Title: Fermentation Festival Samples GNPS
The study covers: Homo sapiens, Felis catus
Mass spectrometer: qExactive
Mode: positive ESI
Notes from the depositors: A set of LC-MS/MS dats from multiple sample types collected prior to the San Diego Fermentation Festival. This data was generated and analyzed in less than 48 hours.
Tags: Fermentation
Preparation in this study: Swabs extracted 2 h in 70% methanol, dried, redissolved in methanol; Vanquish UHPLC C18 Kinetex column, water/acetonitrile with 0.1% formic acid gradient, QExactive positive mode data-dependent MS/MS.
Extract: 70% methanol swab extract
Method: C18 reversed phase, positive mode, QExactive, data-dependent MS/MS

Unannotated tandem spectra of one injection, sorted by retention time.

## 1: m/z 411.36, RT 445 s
strong (>30%): 411.363
medium (5-30%): 107.071 107.086 109.065 109.101 121.101 133.101 135.117 145.101 147.116 157.101 159.117 161.132 393.352

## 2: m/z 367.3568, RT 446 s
strong (>30%): 107.086 109.101 111.081 111.117 121.101 123.117 125.096 135.117 139.112 149.133 153.127 163.148 177.164
medium (5-30%): 331.335

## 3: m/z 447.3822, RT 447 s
strong (>30%): 393.351 411.362 429.372
medium (5-30%): 107.086 109.101 121.101 135.117 147.116 149.132 157.101 159.117 175.112 253.194 383.368

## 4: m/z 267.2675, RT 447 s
strong (>30%): 109.101
medium (5-30%): 111.117 121.101 123.117 137.132
weak (<5%): 107.086 153.987 154.962

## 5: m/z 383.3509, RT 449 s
strong (>30%): 109.101 111.117 121.101 123.117 135.117 147.117
medium (5-30%): 107.086 119.086 133.101 137.132 149.133 161.132 163.148 175.148

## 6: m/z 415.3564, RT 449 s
strong (>30%): 109.102 121.065 379.335 397.346 415.357
medium (5-30%): 107.086 111.117 121.101 123.117 133.101 135.117 147.116 157.101 159.117

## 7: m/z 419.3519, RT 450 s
strong (>30%): 105.070 107.086 109.101 119.086 121.101 123.117 133.101 135.117 161.132 179.106 261.184 273.258 383.331 401.341

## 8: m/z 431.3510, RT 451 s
strong (>30%): 177.091 273.184 275.273 413.340
medium (5-30%): 107.086 109.101 111.117 121.101 135.117 145.101 159.117 231.138 259.169 385.344

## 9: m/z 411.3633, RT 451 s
strong (>30%): 109.101 147.117 159.117 161.132 253.194 393.351 411.363
medium (5-30%): 105.070 107.086 123.117 135.117 149.133 157.101 173.133

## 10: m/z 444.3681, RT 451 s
strong (>30%): 125.060 143.070
medium (5-30%): 109.101 111.117 115.075 123.117 267.268
weak (<5%): 113.060 125.133 131.070 137.132 151.148 249.257 409.331

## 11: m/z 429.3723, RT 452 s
strong (>30%): 107.086 109.101 123.117 135.117 145.101 147.117 149.132 157.101 159.117 253.194 271.205 393.351 411.362 429.371

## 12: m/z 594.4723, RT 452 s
strong (>30%): 147.117 161.132 397.382
medium (5-30%): 109.101 121.101 123.117 135.117 149.133 175.148 203.179 215.180 243.210 257.225 594.472

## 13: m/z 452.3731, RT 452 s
strong (>30%): 434.363
medium (5-30%): 196.133 404.350 416.351
weak (<5%): 109.101 133.086 154.122 157.996 263.786 417.362

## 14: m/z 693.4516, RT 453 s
strong (>30%): 505.349 693.452
medium (5-30%): 211.094 227.127 437.214 483.367
weak (<5%): 125.096 171.102 182.813 189.112 193.083 249.109 415.228 675.457

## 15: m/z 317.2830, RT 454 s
strong (>30%): 109.101 123.117 135.117 147.117 149.132 159.117 163.148 173.132 217.195 299.273 317.283
medium (5-30%): 121.101 161.132 189.163

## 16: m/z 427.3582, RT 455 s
strong (>30%): 109.101 123.117 145.101 147.117 159.117 381.351 409.345 427.356
medium (5-30%): 107.086 121.101 133.101 149.132 161.132 241.195

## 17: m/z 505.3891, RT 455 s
strong (>30%): 321.240 505.387
medium (5-30%): 133.086
weak (<5%): 132.993 177.005 194.933 244.309 271.905 295.752

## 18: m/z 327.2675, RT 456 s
strong (>30%): 107.086 109.101 119.086 121.101 133.101 135.117 147.117 175.148 205.158 219.174 241.194 327.268
medium (5-30%): 123.117 201.163

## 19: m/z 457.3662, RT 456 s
strong (>30%): 287.236 457.367
medium (5-30%): 107.086 109.101 121.101 123.117 135.117 159.117 163.148 219.173 269.226 301.248 423.361 439.358

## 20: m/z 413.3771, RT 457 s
strong (>30%): 147.117 159.117 161.132 173.132 213.163 395.367
medium (5-30%): 109.101 133.101 145.101 177.127 187.148 199.148 255.210 413.377

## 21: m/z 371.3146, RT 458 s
strong (>30%): 101.060 111.044 129.055 147.065

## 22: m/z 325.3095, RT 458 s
strong (>30%): 107.086 109.101 111.081 111.117 115.075 121.101 125.096 135.117 139.112 149.132 153.127 163.148 167.143 177.164

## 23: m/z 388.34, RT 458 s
strong (>30%): 101.060 111.044 129.055 147.065

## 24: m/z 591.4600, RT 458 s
strong (>30%): 335.218 591.463
medium (5-30%): 317.208 411.362
weak (<5%): 107.085 109.101 121.101 125.096 197.153 293.209 319.223 335.181 405.351 573.448

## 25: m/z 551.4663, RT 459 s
strong (>30%): 107.086 109.101 119.086 121.101 137.096 151.112 161.132 277.216 295.226
medium (5-30%): 123.117 125.096 149.133 177.127 249.221

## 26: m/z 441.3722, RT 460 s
strong (>30%): 109.101 121.101 123.117 135.117 201.163 231.211 405.351 423.362 441.372
medium (5-30%): 107.086 137.132 149.132 191.179 203.179

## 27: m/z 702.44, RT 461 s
strong (>30%): 223.023 249.002 267.013 295.008 313.018
medium (5-30%): 177.018 205.012 221.007 251.019 323.076
weak (<5%): 227.127 276.998 277.070 305.065

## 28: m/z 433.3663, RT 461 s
strong (>30%): 107.086 109.101 119.085 121.102 123.117 147.117 149.132 179.107 207.137 221.153 233.153 261.185 275.201 415.356

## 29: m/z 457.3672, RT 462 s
strong (>30%): 107.086 109.101 121.101 123.117 133.101 135.117 161.133 175.148 311.273 405.351 423.360 439.357 457.363
medium (5-30%): 147.117

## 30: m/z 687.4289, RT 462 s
strong (>30%): 225.039 297.023
medium (5-30%): 179.033 207.028 223.023 251.018 269.028 315.035

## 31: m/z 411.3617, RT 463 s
strong (>30%): 157.101 393.351 411.363
medium (5-30%): 109.101 147.117 159.117 171.117 175.111 185.132 197.132 199.148 211.148 225.163 253.195

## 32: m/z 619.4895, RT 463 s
strong (>30%): 321.239 601.479 619.495
medium (5-30%): 335.182 339.250
weak (<5%): 133.085 209.079 211.094 253.152 303.229 319.223 320.227 331.190 337.231

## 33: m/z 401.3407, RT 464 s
strong (>30%): 135.117 275.273 401.341
medium (5-30%): 107.086 109.101 121.101 133.101 149.132 163.148 177.164 191.179 243.173 273.257 383.330

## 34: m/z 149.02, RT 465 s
strong (>30%): 149.023
medium (5-30%): 105.034 121.029
weak (<5%): 103.055 107.050 107.086 111.044 121.101 121.966 131.049

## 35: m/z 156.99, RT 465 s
strong (>30%): 115.964
medium (5-30%): 133.975
weak (<5%): 113.912 116.972 139.112

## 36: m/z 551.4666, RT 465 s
strong (>30%): 109.101 111.081 121.101 123.117 125.096 135.117 149.132 151.112 165.127 277.216 295.226
medium (5-30%): 107.086 147.116 161.132

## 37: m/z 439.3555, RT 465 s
strong (>30%): 109.101 421.346 439.357
medium (5-30%): 107.086 119.086 121.101 123.117 133.101 135.117 147.116 149.133 177.128 189.163 207.174

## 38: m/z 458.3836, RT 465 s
strong (>30%): 125.060 143.070
medium (5-30%): 109.101 111.117 115.076 123.117 137.133 281.284 440.409
weak (<5%): 113.060 125.132 151.148 165.163 447.346

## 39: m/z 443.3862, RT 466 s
strong (>30%): 109.101 111.117 123.117 135.117 149.133 235.169
medium (5-30%): 107.086 121.101 133.101 137.132 147.117 161.132 255.210 425.378

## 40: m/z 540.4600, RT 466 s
strong (>30%): 138.091 156.102 522.451 540.464
medium (5-30%): 110.097 120.081 121.065 126.091 139.075 174.112 504.441
weak (<5%): 108.081 111.081 378.375

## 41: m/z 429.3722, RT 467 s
strong (>30%): 429.372
medium (5-30%): 109.102 159.116 175.112 393.351 411.362
weak (<5%): 107.086 123.117 135.117 145.101 147.117 149.132 157.101 253.195

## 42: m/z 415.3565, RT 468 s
strong (>30%): 109.101 175.112 379.336 397.345
medium (5-30%): 123.117 133.101 135.117 145.101 147.117 159.116 229.158 257.190 271.206 343.299

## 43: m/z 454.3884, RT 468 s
strong (>30%): 436.378
medium (5-30%): 154.122 155.106 196.133 406.367 418.367
weak (<5%): 119.086 137.096 180.138 210.149 264.268 265.252 282.278 413.266

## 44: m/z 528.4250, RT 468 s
strong (>30%): 167.106 191.106 209.117
medium (5-30%): 101.060 109.101 121.101 129.055 149.096 163.111 181.122 227.127 493.388
weak (<5%): 107.086 145.101

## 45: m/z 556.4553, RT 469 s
strong (>30%): 142.086 154.086 172.096
medium (5-30%): 108.081 109.065 111.081 124.076 136.076 137.059 155.070 190.107 520.435 538.447 556.461

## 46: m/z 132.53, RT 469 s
strong (>30%): 117.960
medium (5-30%): 101.011 105.070 115.964 118.968
weak (<5%): 100.014 100.957 121.966

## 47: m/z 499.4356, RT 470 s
strong (>30%): 107.086 109.101 111.117 119.086 121.101 123.117 133.101 141.127 147.116 149.132 161.132 175.148 245.226 263.236

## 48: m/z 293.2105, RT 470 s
strong (>30%): 151.112
medium (5-30%): 149.096 163.112 177.127 275.199 293.210
weak (<5%): 119.086 121.101 131.085 133.102 137.096 159.116 165.127 223.133

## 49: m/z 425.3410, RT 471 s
strong (>30%): 425.340
medium (5-30%): 107.086 109.101 121.065 121.101 123.117 135.117 137.132 149.132 159.080 171.080 173.096 267.174 407.323

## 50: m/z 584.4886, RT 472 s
strong (>30%): 151.112 293.210
medium (5-30%): 163.111 177.127 223.132 275.200
weak (<5%): 109.101 139.112 145.100 149.096 159.116 205.123 247.205 257.190

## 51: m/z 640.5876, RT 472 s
strong (>30%): 283.263
medium (5-30%): 255.231 311.294
weak (<5%): 640.587

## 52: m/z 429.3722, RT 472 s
strong (>30%): 411.361 429.372
medium (5-30%): 109.101 121.101 123.117 133.101 135.117 147.117 149.132 157.101 159.117 175.111 253.194 393.351

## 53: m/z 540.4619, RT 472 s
strong (>30%): 138.091 156.102 522.451
medium (5-30%): 110.097 111.081 120.081 121.065 126.091 139.075 174.112 504.442 540.463
weak (<5%): 103.055 378.373

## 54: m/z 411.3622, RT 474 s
strong (>30%): 393.352 411.362
medium (5-30%): 109.101 111.117 123.117 133.101 135.117 145.101 147.117 157.101 159.117 161.132 173.132 175.112

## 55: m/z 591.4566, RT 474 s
strong (>30%): 335.219 591.460
medium (5-30%): 195.099 411.361
weak (<5%): 169.084 221.115 235.130 281.296 293.210 307.189 317.210 321.241 445.347 573.454

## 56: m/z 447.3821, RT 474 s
strong (>30%): 157.101 159.117 393.351 411.360
medium (5-30%): 107.086 109.101 121.101 135.117 145.101 147.117 149.132 173.132 175.111 253.194

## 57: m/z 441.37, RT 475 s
strong (>30%): 107.086 109.101 121.101 203.179 205.158 217.195 221.190 315.156 423.362 441.369
medium (5-30%): 123.117 133.101 135.116 191.179

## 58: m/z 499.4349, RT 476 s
strong (>30%): 109.101 111.117 119.086 121.101 123.117 133.101 135.117 137.096 147.116 155.143 161.132 175.148 245.226 263.236

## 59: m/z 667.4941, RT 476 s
strong (>30%): 369.260 423.361
medium (5-30%): 245.138 405.350
weak (<5%): 109.101 121.101 149.132 163.112 217.158 227.127 273.221 283.263 284.268 285.221

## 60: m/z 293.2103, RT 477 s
strong (>30%): 149.023 149.096 151.112 163.111 223.133 275.200 293.211
medium (5-30%): 107.086 119.086 121.101 133.101 145.101 165.127 179.143
